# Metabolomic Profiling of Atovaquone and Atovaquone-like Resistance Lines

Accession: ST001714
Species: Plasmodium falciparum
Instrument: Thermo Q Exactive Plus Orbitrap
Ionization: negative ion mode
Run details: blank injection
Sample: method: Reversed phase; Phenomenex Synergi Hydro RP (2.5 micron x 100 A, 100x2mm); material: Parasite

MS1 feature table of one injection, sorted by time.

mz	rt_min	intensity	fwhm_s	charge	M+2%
272.155	7.60	1.0e5	5	-	-
130.957	7.60	9.1e4	8	-	-
272.137	7.60	7.1e4	4	-	-
250.158	7.60	6.6e4	7	-	-
264.173	7.60	5.5e4	5	-	-
195.811	7.61	3.7e5	5	-	-
284.155	7.61	3.5e5	6	1	63
94.925	7.61	3.3e5	5	-	-
216.093	7.61	2.9e5	5	1	67
200.098	7.61	2.7e5	4	-	-
136.892	7.61	2.5e5	6	-	-
199.805	7.61	2.4e5	5	-	-
202.095	7.61	1.8e5	4	-	-
256.160	7.61	1.7e5	4	-	-
177.013	7.61	1.3e5	12	-	-
258.157	7.61	1.2e5	4	-	-
248.142	7.61	1.2e5	7	-	-
168.914	7.61	1.1e5	5	-	-
270.140	7.61	1.1e5	4	-	-
156.925	7.61	1.1e5	7	-	-
135.895	7.61	1.0e5	5	-	-
178.943	7.61	6.8e4	9	-	-
170.911	7.61	6.8e4	5	-	-
180.860	7.61	6.5e4	5	-	-
266.153	7.61	6.2e4	10	-	-
162.842	7.61	5.4e4	3	-	-
96.922	7.61	5.3e4	5	-	-
154.928	7.62	2.9e5	10	-	-
208.075	7.62	2.1e5	10	-	-
210.090	7.62	1.5e5	10	-	-
151.038	7.62	1.5e5	15	-	-
155.866	7.62	8.0e4	7	-	-
274.152	7.62	6.7e4	6	-	-
180.080	7.62	6.7e4	10	-	-
209.059	7.62	6.1e4	13	-	-
198.976	7.63	1.8e5	9	-	-
102.957	7.63	1.7e5	9	-	-
322.171	7.63	1.3e5	8	-	-
210.931	7.63	1.1e5	9	-	-
188.963	7.63	9.9e4	8	-	-
322.235	7.64	2.8e5	16	-	-
186.966	7.64	2.8e5	11	-	-
213.071	7.64	1.4e5	10	-	-
146.046	7.64	8.6e4	44	-	-
280.979	7.64	7.1e4	10	-	-
236.985	7.65	6.9e4	10	-	-
204.904	7.65	6.3e4	38	-	-
243.002	7.65	5.7e4	16	-	-
197.022	7.69	3.2e5	5	-	-
129.015	7.69	1.9e5	38	-	-
179.056	7.69	5.9e4	7	-	-
141.005	7.69	5.4e4	4	-	-
260.976	7.70	1.6e5	50	-	-
254.959	7.70	1.6e5	42	-	-
220.960	7.70	1.1e5	59	-	-
141.000	7.70	1.1e5	7	-	-
250.992	7.70	6.6e4	48	-	-
166.993	7.71	6.6e4	4	-	-
204.124	7.72	1.6e5	6	-	-
170.007	7.72	6.7e4	42	-	-
239.015	7.73	1.3e5	11	-	-
156.997	7.73	1.2e5	55	-	-
143.035	7.73	6.3e4	7	-	-
134.031	7.73	6.0e4	8	-	-
247.013	7.74	4.1e5	10	1	-
115.021	7.74	3.5e5	7	-	-
146.983	7.74	3.2e5	15	-	-
208.983	7.74	1.4e5	6	-	-
148.980	7.74	1.1e5	8	-	-
297.057	7.74	1.0e5	8	-	-
187.001	7.74	9.6e4	7	-	-
160.106	7.74	8.8e4	79	-	-
114.024	7.74	8.5e4	8	-	-
155.013	7.74	8.2e4	7	-	-
232.998	7.74	7.6e4	12	-	-
375.286	7.74	7.0e4	8	-	-
291.040	7.74	7.0e4	8	-	-
211.020	7.74	6.2e4	7	-	-
213.016	7.74	5.4e4	5	-	-
135.027	7.75	2.8e5	8	-	-
331.260	7.75	1.8e5	30	-	-
329.017	7.75	1.8e5	10	-	-
134.047	7.75	1.5e5	462	-	-
137.023	7.75	1.4e5	8	-	-
133.031	7.75	1.4e5	7	-	-
189.057	7.75	1.2e5	8	-	-
163.061	7.75	9.1e4	13	-	-
187.022	7.75	8.0e4	11	-	-
175.019	7.75	6.5e4	8	-	-
283.041	7.75	5.8e4	10	-	-
204.965	7.75	5.7e4	11	-	-
166.993	7.76	7.2e4	3	-	-
127.019	7.76	7.1e4	13	-	-
185.012	7.76	5.3e4	6	-	-
129.056	7.77	2.8e5	80	-	-
141.034	7.77	1.1e5	10	-	-
335.034	7.77	1.1e5	10	-	-
221.103	7.77	1.0e5	8	-	-
199.028	7.77	8.3e4	10	-	-
141.029	7.77	6.9e4	8	-	-
